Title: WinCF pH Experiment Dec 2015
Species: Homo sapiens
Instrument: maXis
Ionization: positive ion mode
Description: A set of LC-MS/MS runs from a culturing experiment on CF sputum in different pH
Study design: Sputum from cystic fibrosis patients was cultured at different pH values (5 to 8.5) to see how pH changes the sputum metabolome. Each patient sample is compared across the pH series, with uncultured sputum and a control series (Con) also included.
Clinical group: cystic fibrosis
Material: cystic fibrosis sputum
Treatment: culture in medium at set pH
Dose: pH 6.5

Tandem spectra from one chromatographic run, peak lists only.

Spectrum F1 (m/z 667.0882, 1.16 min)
Very strong [>70%]: [622.0284]
Medium [10-30%]: [162.0774 / 278.8705 / 385.2319 / 471.2020 / 492.9942 / 526.9323 / 623.0321 / 664.2462]
Weak [<10%]: [164.9217 / 384.0078 / 573.4101 / 607.2797 / 624.0251]

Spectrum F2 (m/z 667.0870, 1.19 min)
Very strong [>70%]: [622.0291]
Medium [10-30%]: [550.2382 / 622.1495 / 623.0249]
Weak [<10%]: [261.0492 / 333.2656 / 340.3065 / 359.8881 / 471.0166 / 528.9879 / 556.2794 / 569.1671 / 621.9735 / 664.2771]

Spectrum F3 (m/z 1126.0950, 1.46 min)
Very strong [>70%]: [205.0961]
Strong [30-70%]: [188.0685]
Medium [10-30%]: [206.1001 / 922.0143]
Weak [<10%]: [146.0593 / 170.0541 / 189.0699 / 204.0442 / 207.1082 / 227.0773 / 429.0873 / 488.9551 / 508.1470 / 786.5253]

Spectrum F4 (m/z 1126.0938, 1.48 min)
Very strong [>70%]: [205.0958]
Strong [30-70%]: [188.0700]
Medium [10-30%]: [187.8905 / 206.0996 / 922.0158]
Weak [<10%]: [132.0756 / 146.0600 / 168.0586 / 189.0761 / 190.0712 / 241.1724 / 506.0920 / 773.7490 / 923.0100]

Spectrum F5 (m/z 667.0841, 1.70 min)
Very strong [>70%]: [622.0308]
Medium [10-30%]: [296.1982 / 316.2114 / 325.2719 / 508.0302 / 533.2252 / 623.0315]
Weak [<10%]: [346.8837 / 392.8502 / 461.2181 / 533.2758 / 581.0995 / 615.8383 / 626.2963]

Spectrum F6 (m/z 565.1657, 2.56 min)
Very strong [>70%]: [136.0619]
Medium [10-30%]: [136.1641 / 177.1173 / 216.0854 / 254.1152 / 256.1262 / 315.1326 / 330.1553 / 330.1806 / 332.0740 / 377.6802 / 386.6942 / 412.0940 / 430.1955]

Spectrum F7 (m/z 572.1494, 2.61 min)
Very strong [>70%]: [152.0557]
Medium [10-30%]: [112.0518 / 135.0298]
Weak [<10%]: [116.0748 / 129.1048 / 153.0567 / 209.0953 / 253.9831 / 258.1630 / 268.0294 / 294.1522 / 343.1320 / 414.2732 / 533.7806]

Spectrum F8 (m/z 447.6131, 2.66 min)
Very strong [>70%]: [136.0623]
Strong [30-70%]: [152.0545]
Medium [10-30%]: [60.9062 / 112.0518 / 119.0882 / 133.0620 / 135.0305 / 137.0679 / 161.0540 / 216.0857 / 274.1467 / 311.2185 / 375.1847 / 439.6767]

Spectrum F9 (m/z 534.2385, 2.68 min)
Very strong [>70%]: [112.0497]
Strong [30-70%]: [136.0608 / 152.0549]
Medium [10-30%]: [110.0692 / 111.0714 / 113.0548 / 127.0838 / 129.0999 / 132.1030 / 216.0834 / 233.1458 / 274.1065 / 284.0934 / 302.1009]

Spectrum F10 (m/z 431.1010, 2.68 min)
Very strong [>70%]: [112.0514 / 152.0554]
Strong [30-70%]: [136.0586]
Medium [10-30%]: [116.0706 / 145.0587 / 149.0438 / 153.0550 / 161.0594 / 178.9582 / 197.0153 / 217.1321 / 290.0484 / 401.2103 / 413.3799]

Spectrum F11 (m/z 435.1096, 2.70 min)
Very strong [>70%]: [136.0613]
Medium [10-30%]: [137.0629 / 216.0889]
Weak [<10%]: [126.0691 / 127.0500 / 134.0307 / 137.0913 / 152.0553 / 170.0437 / 194.9987 / 197.0081 / 251.1432 / 415.3913 / 433.2971]

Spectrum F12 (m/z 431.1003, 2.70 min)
Very strong [>70%]: [112.0508 / 136.0605 / 152.0554]
Medium [10-30%]: [92.0549 / 110.0744 / 127.0536 / 161.0586 / 187.0740 / 216.0889 / 229.1552 / 231.1016 / 232.0772 / 345.0409 / 345.1792]

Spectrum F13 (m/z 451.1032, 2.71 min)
Very strong [>70%]: [152.0559]
Medium [10-30%]: [112.0505 / 135.0346 / 136.0599 / 158.0835 / 161.0581 / 164.1135 / 174.0435 / 192.0741 / 216.0894 / 227.1387 / 232.0820 / 351.6505 / 425.0722]

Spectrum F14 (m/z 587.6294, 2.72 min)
Very strong [>70%]: [136.0599 / 152.0538]
Strong [30-70%]: [112.0506]
Medium [10-30%]: [95.0271 / 126.0628 / 155.0861 / 189.0875 / 216.0819 / 314.1329 / 341.2165 / 388.1079 / 432.0490 / 477.0674 / 492.0556]

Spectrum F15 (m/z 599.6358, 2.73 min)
Very strong [>70%]: [136.0609 / 152.0552]
Strong [30-70%]: [112.0517 / 137.0628]
Medium [10-30%]: [168.0664 / 303.1185 / 412.2175 / 429.7011 / 430.1921 / 456.2199 / 475.2151 / 508.1964 / 513.2268 / 536.2596]

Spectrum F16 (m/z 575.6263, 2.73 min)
Very strong [>70%]: [112.0503]
Strong [30-70%]: [136.0598 / 152.0558]
Medium [10-30%]: [113.0591 / 126.0531 / 145.0951 / 161.0551 / 216.0862 / 225.0859 / 290.0619 / 305.0446 / 316.1550 / 412.1011 / 499.7751]

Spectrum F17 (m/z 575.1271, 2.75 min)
Very strong [>70%]: [112.0503]
Medium [10-30%]: [136.0598 / 145.0543 / 150.0599 / 152.0576 / 153.0602 / 161.0573 / 162.0546 / 216.0883 / 235.1169 / 302.1351 / 305.0521 / 447.1910 / 454.7306]

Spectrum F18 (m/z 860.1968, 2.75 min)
Very strong [>70%]: [136.0616]
Medium [10-30%]: [110.0597 / 112.0540 / 137.0693 / 161.0581 / 174.0460 / 207.0742 / 290.0652 / 305.0556 / 860.1872]
Weak [<10%]: [138.0635 / 152.0560 / 306.0586 / 508.1603]

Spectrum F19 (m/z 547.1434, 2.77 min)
Very strong [>70%]: [127.0508 / 225.0849]
Strong [30-70%]: [136.0638 / 138.0527 / 189.0830 / 231.0963]
Medium [10-30%]: [112.0506 / 128.0539 / 129.0975 / 144.1054 / 230.0690 / 414.2335 / 436.6642 / 464.1687]

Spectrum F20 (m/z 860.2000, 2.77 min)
Very strong [>70%]: [136.0611]
Strong [30-70%]: [204.0872]
Medium [10-30%]: [149.0631 / 161.0560 / 197.0208 / 225.0841 / 300.1216 / 305.0507 / 305.1117 / 323.0589 / 563.2635 / 627.1196 / 839.3141 / 860.1974]

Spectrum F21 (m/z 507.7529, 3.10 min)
Very strong [>70%]: [286.1390]
Strong [30-70%]: [116.0703 / 383.1882]
Medium [10-30%]: [178.0565 / 195.0833 / 196.0900 / 325.1548 / 341.0695 / 351.1799 / 353.2180 / 365.1544 / 365.1802 / 439.2352 / 441.2106]

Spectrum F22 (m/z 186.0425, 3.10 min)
Very strong [>70%]: [107.0500]
Strong [30-70%]: [132.9959]
Medium [10-30%]: [97.9913 / 99.0647 / 99.0885 / 101.0611 / 118.9820 / 119.9662 / 121.0245 / 121.0645 / 151.0066 / 159.0091 / 161.0272]
Weak [<10%]: [163.9767]

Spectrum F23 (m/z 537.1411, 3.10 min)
Very strong [>70%]: [223.0260]
Strong [30-70%]: [205.0155]
Medium [10-30%]: [241.0377 / 371.0780 / 372.0793]
Weak [<10%]: [166.0853 / 205.2129 / 206.0181 / 224.0304 / 242.0353 / 259.0425 / 371.1221 / 373.0788 / 389.0821]

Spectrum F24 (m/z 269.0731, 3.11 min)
Very strong [>70%]: [223.0253]
Strong [30-70%]: [107.0495 / 186.0406 / 205.0148]
Medium [10-30%]: [113.0959 / 121.0214 / 132.0733 / 132.9998 / 149.0576 / 225.0283 / 235.0489 / 241.0385 / 242.0407 / 247.0509]

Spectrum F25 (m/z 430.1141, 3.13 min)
Very strong [>70%]: [223.0259]
Strong [30-70%]: [205.0164]
Medium [10-30%]: [206.0202 / 224.0295 / 241.0386 / 264.0588]
Weak [<10%]: [101.0770 / 117.0728 / 125.0862 / 141.0647 / 178.9944 / 180.9768 / 263.0905 / 284.0966]

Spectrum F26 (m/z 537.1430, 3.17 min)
Very strong [>70%]: [205.0160 / 223.0260]
Strong [30-70%]: [241.0371 / 371.0789]
Medium [10-30%]: [224.0263 / 372.0831]
Weak [<10%]: [129.1066 / 206.0184 / 207.0146 / 242.0407 / 243.0392 / 355.1012 / 373.0858 / 389.0916]

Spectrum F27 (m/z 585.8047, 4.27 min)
Very strong [>70%]: [300.1537]
Medium [10-30%]: [117.0750 / 191.1086 / 195.1086 / 203.0984 / 209.1300 / 216.0892 / 263.1603 / 282.1462 / 301.1502 / 301.1737 / 395.2061 / 453.2820 / 514.2491]

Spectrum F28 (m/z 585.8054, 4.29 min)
Very strong [>70%]: [300.1543]
Strong [30-70%]: [203.1022]
Medium [10-30%]: [301.1605 / 486.2511]
Weak [<10%]: [195.1281 / 204.0954 / 218.1074 / 229.1203 / 263.1627 / 302.1535 / 368.9425 / 413.2345 / 525.1542 / 530.2292]

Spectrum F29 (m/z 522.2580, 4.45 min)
Very strong [>70%]: [302.1486 / 303.1492]
Medium [10-30%]: [136.9329 / 227.1003 / 256.1484 / 286.1039 / 304.1078 / 326.1714 / 403.1772 / 413.2000 / 417.1898 / 442.4772 / 451.5017 / 511.2209]

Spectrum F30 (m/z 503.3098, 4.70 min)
Very strong [>70%]: [263.1714]
Medium [10-30%]: [123.0823 / 136.0782 / 195.1557 / 196.0899 / 209.1270 / 250.1737 / 260.1729 / 264.1713 / 265.1741 / 309.1599 / 309.9434 / 365.0654 / 386.2234]

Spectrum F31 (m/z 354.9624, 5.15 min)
Very strong [>70%]: [168.9942]
Strong [30-70%]: [105.0335]
Medium [10-30%]: [120.0215 / 195.0795]
Weak [<10%]: [106.0380 / 125.0062 / 129.0975 / 169.9988 / 170.9899 / 200.2286 / 221.1180 / 243.1211 / 300.1043 / 350.0378]

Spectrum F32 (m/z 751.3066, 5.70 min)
Very strong [>70%]: [437.1901]
Medium [10-30%]: [120.0881 / 184.0720 / 244.2693 / 337.0991 / 337.1487 / 338.1057 / 424.1884 / 438.2022 / 711.1516]
Weak [<10%]: [335.1332 / 392.8540 / 499.1881 / 557.1700]

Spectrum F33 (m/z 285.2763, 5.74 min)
Very strong [>70%]: [106.0872 / 268.2622 / 270.2751]
Strong [30-70%]: [102.0898]
Medium [10-30%]: [118.0837 / 130.0818 / 141.1284 / 147.0554 / 186.1152 / 191.1496 / 210.2150 / 214.1327 / 240.2685 / 244.2592]

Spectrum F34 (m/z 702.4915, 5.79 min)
Very strong [>70%]: [288.2880]
Strong [30-70%]: [184.0719]
Medium [10-30%]: [289.2917]
Weak [<10%]: [142.9407 / 154.0824 / 185.0753 / 269.2662 / 286.2751 / 290.3037 / 299.2301 / 303.2266 / 316.3384 / 329.0868 / 437.2207]

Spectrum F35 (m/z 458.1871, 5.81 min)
Very strong [>70%]: [337.2039]
Strong [30-70%]: [319.1924 / 338.2067]
Medium [10-30%]: [119.0850 / 136.9188 / 200.2397 / 319.2398 / 320.1937 / 355.2067 / 358.9943]
Weak [<10%]: [167.1037 / 205.0987 / 296.2765 / 351.1789]

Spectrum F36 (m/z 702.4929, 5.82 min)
Very strong [>70%]: [184.0711 / 288.2874]
Medium [10-30%]: [286.2708 / 289.2861]
Weak [<10%]: [135.0805 / 185.0773 / 255.9732 / 268.2668 / 290.3048 / 371.1599 / 383.1350 / 403.0851 / 417.1791 / 626.4299]

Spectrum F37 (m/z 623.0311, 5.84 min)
Very strong [>70%]: [623.0330]
Strong [30-70%]: [540.0034]
Medium [10-30%]: [139.0742 / 182.9503 / 201.0056 / 248.2622 / 293.0280 / 337.1119 / 381.2114 / 415.9670 / 437.1913 / 477.9901 / 539.2782 / 541.0204]

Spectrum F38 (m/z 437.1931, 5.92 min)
Very strong [>70%]: [437.1923]
Medium [10-30%]: [211.9893 / 303.1162 / 304.1205]
Weak [<10%]: [140.9278 / 149.0633 / 151.1504 / 239.2130 / 317.2091 / 337.1051 / 343.2796 / 373.1376 / 383.2290 / 423.3456]

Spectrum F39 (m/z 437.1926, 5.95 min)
Very strong [>70%]: [437.1933]
Medium [10-30%]: [303.1205 / 304.1204]
Weak [<10%]: [117.9931 / 145.0567 / 184.0734 / 259.1350 / 273.1306 / 278.1140 / 295.1876 / 332.2210 / 338.1078 / 339.1191 / 407.2013]

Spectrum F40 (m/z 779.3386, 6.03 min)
Very strong [>70%]: [437.1922]
Medium [10-30%]: [184.0731 / 365.1327 / 366.1428 / 367.1383 / 438.1956]
Weak [<10%]: [104.1132 / 183.1037 / 438.2856 / 451.4383 / 455.1798 / 484.9627 / 529.7969 / 548.1040]

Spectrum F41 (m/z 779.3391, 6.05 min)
Very strong [>70%]: [437.1914]
Strong [30-70%]: [365.1395]
Medium [10-30%]: [184.0718 / 196.8589 / 338.3030 / 350.8973 / 366.1343 / 366.1865 / 367.1420 / 433.0035 / 438.1948 / 446.8417 / 584.1893 / 661.4409]

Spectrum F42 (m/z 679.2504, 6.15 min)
Very strong [>70%]: [337.1051 / 365.1355]
Strong [30-70%]: [184.0695]
Medium [10-30%]: [119.0838 / 185.0826 / 337.1449 / 339.1140 / 351.3145 / 365.1702 / 366.1376 / 437.1919 / 495.1897 / 499.2013 / 528.1599]

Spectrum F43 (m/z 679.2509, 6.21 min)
Very strong [>70%]: [365.1348]
Strong [30-70%]: [337.1020]
Medium [10-30%]: [338.1039 / 366.1381]
Weak [<10%]: [144.0814 / 184.0712 / 249.1810 / 337.1721 / 363.2481 / 365.2062 / 367.2335 / 437.2013 / 533.2663 / 677.3919]

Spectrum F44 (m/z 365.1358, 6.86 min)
Very strong [>70%]: [365.1352]
Strong [30-70%]: [105.0331 / 163.0714]
Medium [10-30%]: [106.0408 / 112.1128 / 153.0281 / 184.0799 / 186.1342 / 197.0110 / 219.2124 / 245.1089 / 261.2641 / 322.3563 / 345.3260]

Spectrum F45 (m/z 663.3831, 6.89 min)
Very strong [>70%]: [365.1341]
Medium [10-30%]: [319.2232 / 366.1375]
Weak [<10%]: [110.0721 / 269.7112 / 343.2239 / 361.1596 / 367.1392 / 404.0116 / 502.4906 / 520.5090 / 521.5109]

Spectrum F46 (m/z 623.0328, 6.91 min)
Very strong [>70%]: [365.1352 / 623.0289]
Strong [30-70%]: [349.1640 / 366.1402]
Medium [10-30%]: [99.0072 / 281.1321 / 283.0203 / 284.2925 / 309.1211 / 321.2373 / 322.2419 / 477.9787 / 540.0104 / 541.0057]

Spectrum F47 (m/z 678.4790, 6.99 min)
Very strong [>70%]: [184.0706]
Strong [30-70%]: [133.0849 / 291.2274]
Medium [10-30%]: [104.1106 / 121.0638 / 177.1099 / 185.0767 / 194.1267 / 209.1117 / 335.1212 / 351.1842 / 365.1447 / 381.2388 / 420.7683]

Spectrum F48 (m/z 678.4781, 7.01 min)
Very strong [>70%]: [184.0719]
Strong [30-70%]: [133.0845]
Medium [10-30%]: [177.1114 / 185.0742 / 247.2034 / 265.1626 / 273.2881 / 277.2095 / 291.2295 / 335.2545 / 363.3031 / 365.1323 / 365.2733 / 366.1328]

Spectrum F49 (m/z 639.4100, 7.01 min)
Very strong [>70%]: [639.4059]
Medium [10-30%]: [223.0405 / 235.0282 / 279.8837 / 335.1244 / 339.1805 / 340.2290 / 359.1810 / 365.1368 / 412.8824 / 418.1381 / 458.2213 / 581.2391 / 582.2386]

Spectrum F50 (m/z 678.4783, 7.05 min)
Very strong [>70%]: [184.0736]
Strong [30-70%]: [133.0836 / 247.2044]
Medium [10-30%]: [167.1089 / 177.1111 / 185.0788 / 291.2300 / 335.2606 / 371.1982 / 400.2047 / 535.3076 / 535.4581 / 536.3002 / 661.4509]

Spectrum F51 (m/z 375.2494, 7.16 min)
Very strong [>70%]: [375.2486]
Medium [10-30%]: [120.0881 / 133.0987 / 162.9415 / 179.1309 / 181.1105 / 194.0966 / 201.1946 / 204.1321 / 207.1567 / 245.0716 / 297.2185 / 308.3250 / 313.2067]

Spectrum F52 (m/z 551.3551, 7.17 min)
Very strong [>70%]: [551.3535]
Strong [30-70%]: [184.0718]
Medium [10-30%]: [104.1063 / 105.1115 / 193.0067 / 258.0911 / 322.2600 / 325.2682 / 367.3253 / 380.0172 / 408.7728 / 459.3031 / 505.1442 / 545.7842]

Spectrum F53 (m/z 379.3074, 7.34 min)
Very strong [>70%]: [379.3076]
Medium [10-30%]: [105.0748]
Weak [<10%]: [109.0982 / 149.0217 / 184.0681 / 195.0501 / 199.1554 / 228.0200 / 240.0190 / 242.9444 / 294.1809 / 296.2047 / 311.3236 / 357.2225]

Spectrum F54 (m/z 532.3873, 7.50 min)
Very strong [>70%]: [184.0717 / 489.2978]
Strong [30-70%]: [119.0877 / 149.0267 / 195.0002 / 201.0592 / 395.3385 / 473.2915 / 474.2947 / 490.3094 / 532.3864]
Medium [10-30%]: [120.9654 / 271.1956 / 499.2281]

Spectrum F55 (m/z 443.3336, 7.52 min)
Very strong [>70%]: [443.3317]
Medium [10-30%]: [114.1298 / 129.0839 / 142.9550 / 163.1597 / 178.1212 / 185.1471 / 187.1580 / 276.2373 / 359.1940 / 363.8886 / 365.4147 / 411.8046 / 424.3287]

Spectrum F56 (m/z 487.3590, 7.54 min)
Very strong [>70%]: [487.3578]
Medium [10-30%]: [184.0715 / 254.1985 / 376.9309]
Weak [<10%]: [123.9084 / 152.9937 / 185.1564 / 208.1765 / 215.0500 / 252.1489 / 267.1741 / 310.1708 / 313.2805 / 397.0416]

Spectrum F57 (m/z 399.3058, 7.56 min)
Very strong [>70%]: [399.3072]
Strong [30-70%]: [380.3849]
Medium [10-30%]: [120.0533 / 130.0717 / 131.0905 / 162.9491 / 262.2259 / 279.2091 / 284.2896 / 297.2974 / 338.0948 / 352.3526 / 381.4136 / 397.3706]

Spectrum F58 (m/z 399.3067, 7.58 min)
Very strong [>70%]: [399.3058]
Strong [30-70%]: [319.1988]
Medium [10-30%]: [105.0765 / 114.0928 / 121.0639 / 124.9995 / 159.1163 / 161.0292 / 166.0621 / 198.9844 / 230.0478 / 244.0768 / 263.2666 / 361.3752]

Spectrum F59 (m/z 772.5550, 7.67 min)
Very strong [>70%]: [184.0725]
Medium [10-30%]: [185.0779 / 628.5114 / 772.5513]
Weak [<10%]: [123.0821 / 295.1519 / 308.1712 / 353.2621 / 397.0057 / 413.2823 / 517.3832 / 528.9641 / 628.5480 / 630.5664]

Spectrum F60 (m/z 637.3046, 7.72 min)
Very strong [>70%]: [525.1837 / 581.2413]
Strong [30-70%]: [184.0734 / 582.2416 / 637.3052]
Medium [10-30%]: [146.0999 / 295.1068 / 322.2733 / 339.2856 / 349.2569 / 352.1718 / 393.0860 / 583.2533 / 617.4319]
